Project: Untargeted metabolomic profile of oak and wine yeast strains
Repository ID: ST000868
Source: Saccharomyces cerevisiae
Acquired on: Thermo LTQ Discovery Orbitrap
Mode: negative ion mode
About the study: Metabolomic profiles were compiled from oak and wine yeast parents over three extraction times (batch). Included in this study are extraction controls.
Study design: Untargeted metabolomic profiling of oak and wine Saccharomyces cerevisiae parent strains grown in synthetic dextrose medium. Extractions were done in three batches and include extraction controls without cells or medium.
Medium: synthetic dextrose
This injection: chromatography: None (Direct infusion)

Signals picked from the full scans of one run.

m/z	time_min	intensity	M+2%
321.217	0.64	4.3e4	-
656.369	0.65	3.3e5	-
656.097	0.65	2.5e5	-
164.015	0.65	1.1e5	-
164.074	0.65	7.7e4	-
164.070	0.65	4.8e4	-
326.560	0.65	4.0e4	-
81.648	0.65	3.2e4	-
656.141	0.66	3.1e5	-
72.876	0.66	7.0e4	-
96.970	0.66	3.3e4	-
655.777	0.67	3.3e5	-
326.580	0.67	1.5e5	-
199.170	0.67	2.5e4	-
656.396	0.68	1.8e5	-
326.568	0.68	1.2e5	-
164.095	0.68	8.0e4	-
164.008	0.68	6.2e4	-
679.574	0.68	4.6e4	-
72.937	0.68	4.5e4	-
72.927	0.68	3.7e4	-
655.802	0.68	5.2e5	-
163.946	0.68	1.0e5	-
72.871	0.68	7.9e4	-
72.872	0.68	7.8e4	-
656.366	0.69	2.8e5	-
72.901	0.69	5.3e4	-
72.930	0.69	4.4e4	-
72.931	0.69	3.1e4	-
656.040	0.70	3.8e5	-
656.241	0.70	2.9e5	-
655.752	0.70	2.4e5	-
164.166	0.70	2.2e4	-
656.325	0.71	1.4e5	-
164.042	0.71	1.1e5	-
164.118	0.72	5.1e4	-
